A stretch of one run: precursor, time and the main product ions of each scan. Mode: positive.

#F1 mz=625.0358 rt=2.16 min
540.0065 112
622.0289 999
623.0314 176

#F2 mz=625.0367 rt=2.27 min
477.9891 46
540.0064 119
558.0164 40
622.0290 999
623.0317 179

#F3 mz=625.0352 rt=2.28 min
477.9898 43
540.0063 101
622.0289 999
623.0316 179

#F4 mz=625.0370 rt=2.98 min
540.0049 111
622.0286 999
623.0320 177

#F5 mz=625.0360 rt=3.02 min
477.9885 41
540.0074 107
622.0289 999
623.0325 197

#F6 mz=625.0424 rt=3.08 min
477.9889 48
540.0062 121
622.0290 999
623.0317 174

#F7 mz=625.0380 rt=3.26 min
477.9893 42
540.0059 113
622.0289 999
623.0319 174

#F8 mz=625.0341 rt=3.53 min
477.9913 42
540.0064 122
558.0161 43
622.0289 999
623.0319 186

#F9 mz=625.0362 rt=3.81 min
477.9912 48
540.0069 107
558.0204 40
622.0289 999
623.0328 175

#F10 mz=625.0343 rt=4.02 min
540.0064 117
622.0289 999
623.0314 195

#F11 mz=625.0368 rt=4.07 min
477.9905 41
540.0065 109
622.0287 999
623.0322 184

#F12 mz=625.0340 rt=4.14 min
477.9902 41
540.0060 105
622.0286 999
623.0316 176

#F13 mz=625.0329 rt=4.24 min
540.0060 117
622.0290 999
623.0315 182

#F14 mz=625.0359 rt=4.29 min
477.9902 47
540.0063 122
558.0164 40
622.0284 999
623.0310 168

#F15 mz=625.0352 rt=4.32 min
540.0060 106
622.0291 999
623.0321 179

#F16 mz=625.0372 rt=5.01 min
477.9900 42
540.0060 109
622.0291 999
623.0314 176

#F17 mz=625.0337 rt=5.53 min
540.0071 115
622.0287 999
623.0316 174

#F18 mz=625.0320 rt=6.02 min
477.9915 40
540.0060 106
622.0292 999
623.0316 180

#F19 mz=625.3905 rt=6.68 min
393.9716 43
477.9916 52
540.0078 132
558.0173 48
622.0290 999
623.0320 266

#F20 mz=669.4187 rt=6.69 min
398.8938 54
622.0288 278
669.4203 999

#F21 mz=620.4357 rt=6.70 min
287.9467 58
331.9538 82
333.9532 41
351.9600 85
353.9568 46
393.9724 199
413.9753 95
415.9747 103
455.9875 129
457.9821 53
475.9940 186
477.9896 348
540.0062 999
541.0111 83
558.0169 268

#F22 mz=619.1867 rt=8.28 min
248.9812 49
269.9386 45
289.9422 59
290.9269 74
331.9550 122
393.9725 167
413.9789 106
415.9746 118
455.9873 170
457.9896 63
475.9930 164
477.9879 369
478.9885 43
540.0057 999
541.0056 85
558.0175 255

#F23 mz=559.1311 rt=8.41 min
80.9471 17
184.8853 16
209.0269 19
223.0647 75
224.0623 47
225.0629 70
227.0433 43
266.9998 22
281.0526 44
283.0493 46
285.0121 23
286.0098 25
287.0124 25
299.0601 29
300.0623 33
301.0593 48
302.0618 22
355.0684 30
356.0720 28
357.0656 128
358.0672 31
359.0653 28
559.1318 999

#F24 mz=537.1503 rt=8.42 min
73.0466 130
91.0564 144
167.0540 56
207.0323 165
223.0629 531
224.0621 90
225.0449 212
226.0431 110
227.0341 47
266.9977 345
268.0004 56
281.0480 209
282.0505 62
283.0440 44
285.0095 567
286.0093 150
287.0046 69
299.0609 572
300.0639 100
301.0566 56
303.0186 44
311.2912 47
339.0370 53
355.0687 999
356.0699 304
357.0654 191
359.0277 48
371.1016 119
372.1030 95
497.2852 51

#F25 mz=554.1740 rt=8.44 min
73.0487 137
149.0438 73
184.8880 49
199.1321 93
207.0309 165
223.0636 841
224.0657 241
225.0408 377
226.0453 87
227.0375 83
267.0005 338
268.9903 79
281.0511 331
282.0482 100
283.0396 72
285.0092 462
286.0078 178
287.0024 49
297.0830 65
299.0610 531
300.0629 154
304.0197 55
311.2926 157
355.0700 999
356.0710 366
357.0662 204
359.0251 78
371.1020 114
372.1052 62
373.0998 57
550.6251 79
551.6310 519
552.6379 54

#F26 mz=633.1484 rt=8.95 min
184.8889 52
268.9952 38
283.2637 55
284.8081 39
356.0732 43
357.0684 95
633.1481 999

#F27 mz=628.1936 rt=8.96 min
73.0463 63
149.0450 122
167.0562 42
207.0325 84
223.0625 429
224.0631 82
225.0425 104
226.0463 45
267.0007 183
281.0521 175
282.0511 49
285.0105 265
286.0096 118
287.0081 67
297.0812 77
298.0830 60
299.0605 308
300.0644 51
301.0584 108
341.0150 93
342.0159 42
355.0695 999
356.0718 280
357.0680 268
358.0657 57
359.0280 231
360.0305 71
371.1000 269
372.1021 92
373.1004 48
429.0877 69
430.0937 55
445.1155 46
625.0332 42

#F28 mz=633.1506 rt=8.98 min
207.0318 10
223.0647 79
224.0654 33
225.0563 43
226.0479 14
227.0431 16
267.0002 21
267.9983 12
268.9999 12
269.9944 13
281.0493 15
282.0503 9
283.0489 21
285.0106 44
286.0067 18
287.0095 27
299.0633 36
300.0641 20
301.0597 40
302.0593 17
341.0200 10
342.0198 10
344.0146 8
355.0690 78
356.0721 49
357.0709 157
358.0654 55
359.0317 18
360.0387 14
361.0256 33
371.1019 16
372.1007 19
373.0960 29
374.1011 14
432.0869 10
633.1503 999

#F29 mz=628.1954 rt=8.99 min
73.0472 110
149.0444 76
167.0565 42
207.0319 55
223.0630 494
224.0646 117
225.0432 204
266.9988 161
281.0486 195
285.0097 368
286.0099 87
287.0063 56
297.0834 70
299.0604 349
300.0621 111
301.0605 51
341.0177 117
355.0701 999
356.0714 426
357.0680 275
359.0306 209
360.0312 95
371.1003 213
372.1010 63
373.0932 69
429.0870 150
430.0902 55

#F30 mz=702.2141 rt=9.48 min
73.0464 86
149.0454 107
167.0552 60
207.0311 58
223.0631 465
224.0638 80
225.0430 146
226.0442 60
266.9974 90
268.0005 52
268.9938 47
281.0505 254
282.0495 61
283.0520 50
285.0100 350
286.0085 112
297.0830 133
299.0614 489
300.0618 114
301.0588 109
341.0159 198
342.0147 105
355.0703 999
356.0707 365
357.0644 205
358.0691 49
359.0284 450
360.0308 119
361.0297 113
371.0998 272
372.1027 110
373.1007 61
429.0894 323
430.0914 66
431.0914 50
445.1147 65

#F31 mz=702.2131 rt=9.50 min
73.0466 96
149.0435 86
167.0560 63
207.0319 84
223.0638 477
224.0634 95
225.0436 164
226.0418 59
266.9967 119
281.0524 194
282.0527 47
285.0089 271
286.0112 92
297.0849 81
298.0829 56
299.0631 375
300.0607 161
301.0637 85
303.0230 55
341.0198 121
342.0210 76
355.0706 999
356.0700 341
357.0681 155
358.0678 57
359.0286 411
360.0253 103
361.0245 100
371.1007 182
372.1034 76
373.0862 82
374.0868 48
429.0867 257
430.0887 56
431.0886 87
445.1216 78

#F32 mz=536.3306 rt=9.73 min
223.0641 140
253.0423 604
254.0443 60
271.0541 50
281.2883 127
282.2787 968
283.2822 115
285.0062 51
299.3065 215
309.1054 999
310.1096 127
318.7935 70
327.1159 110
355.0676 96
363.1830 47
363.7854 100
365.1658 935
366.1723 212
367.1714 53
383.1773 70
421.2274 222
422.2299 69
426.7907 48
453.7800 51
477.2921 62
499.2773 272
500.2689 57

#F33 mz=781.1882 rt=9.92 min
73.0474 23
223.0648 73
224.0654 26
225.0473 29
266.9955 18
267.9993 25
281.0489 61
282.0502 28
285.0105 79
287.0101 30
298.0795 19
299.0662 59
300.0635 57
301.0610 59
341.0179 32
342.0245 20
343.0140 23
355.0721 131
356.0714 116
357.0693 189
358.0661 38
359.0284 36
359.0626 31
360.0251 24
361.0275 52
363.0310 19
371.0988 35
372.1030 46
373.0993 54
375.1018 19
417.0285 23
429.0845 30
430.0807 21
431.0913 46
587.5440 20
781.1877 999

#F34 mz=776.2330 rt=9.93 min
149.0450 72
167.0544 96
223.0638 281
224.0640 78
225.0428 96
266.9978 69
281.0507 234
282.0501 46
285.0085 204
286.0106 46
297.0823 134
299.0613 374
300.0611 105
341.0182 155
342.0152 49
355.0703 999
356.0696 308
357.0668 134
359.0296 295
360.0269 102
361.0286 54
371.1017 404
372.1003 112
373.0966 76
415.0356 44
429.0905 228
430.0894 90
431.0844 79
445.1156 98
446.1168 41

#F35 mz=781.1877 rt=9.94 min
149.0422 15
223.0638 76
224.0646 46
225.0598 39
226.0444 17
266.9980 28
268.9973 19
281.0520 31
282.0533 29
285.0098 34
286.0109 34
287.0092 33
297.0824 29
298.0844 18
299.0619 92
300.0645 45
301.0609 62
341.0220 26
342.0190 20
343.0150 39
344.0169 19
355.0685 128
356.0709 111
357.0682 169
358.0688 58
359.0295 66
360.0278 32
361.0261 50
371.1026 45
372.1053 36
373.0967 66
429.0872 25
430.0912 24
431.0881 48
432.0879 16
781.1873 999

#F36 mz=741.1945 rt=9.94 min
73.0463 91
147.0655 206
149.0449 416
150.0466 56
167.0554 259
207.0313 64
221.0856 191
222.0860 55
225.0427 218
239.0933 341
241.0930 62
266.9991 54
281.0504 534
282.0527 141
283.0452 102
285.0109 97
299.0620 999
300.0614 312
301.0603 127
326.9642 83
341.0188 271
342.0209 76
343.0146 67
344.9766 138
355.0696 264
356.0732 115
357.0677 69
359.0296 580
360.0278 147
361.0289 88
415.0360 350
416.0384 162
417.0342 76
429.0871 130
430.0941 58
503.1077 100

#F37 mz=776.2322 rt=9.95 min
73.0470 42
149.0450 74
167.0548 42
223.0640 274
224.0641 68
225.0435 87
266.9989 89
281.0511 157
282.0527 69
285.0095 178
286.0098 49
297.0818 100
299.0624 341
300.0628 95
301.0562 42
341.0181 137
342.0167 40
355.0705 999
356.0701 330
357.0663 173
359.0287 272
360.0307 113
361.0281 64
371.0999 304
372.1006 107
373.0966 64
415.0367 40
429.0872 203
430.0892 123
431.0842 54
445.1197 70
503.1062 47

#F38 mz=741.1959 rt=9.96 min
73.0467 86
147.0649 160
149.0448 378
150.0441 49
167.0550 202
207.0318 89
221.0840 178
222.0862 52
223.0815 51
225.0424 172
239.0938 275
281.0501 547
282.0532 116
283.0501 69
285.0099 78
286.0123 47
299.0623 999
300.0622 221
301.0595 134
326.9650 85
327.9663 49
341.0159 250
342.0146 64
343.0057 49
344.9746 138
355.0677 217
357.0640 70
359.0286 513
360.0299 153
361.0316 113
415.0356 314
416.0391 102
417.0353 80
429.0906 89
430.0889 67
503.1118 54

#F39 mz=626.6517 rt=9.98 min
190.9026 56
281.0464 41
415.9749 41
478.9896 64
540.0064 68
541.0112 149
542.0134 61
622.0280 55
623.0331 999
624.0336 627
625.0349 120

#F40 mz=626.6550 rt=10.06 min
190.9028 60
223.0636 84
269.9425 62
331.9560 40
355.0666 54
414.9795 54
415.9707 40
476.9880 65
477.9878 46
478.9942 74
540.0099 86
541.0161 191
542.0074 53
559.0173 123
622.0258 43
623.0312 999
624.0331 911
625.0283 71

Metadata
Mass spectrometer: maXis
Run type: blank
Study: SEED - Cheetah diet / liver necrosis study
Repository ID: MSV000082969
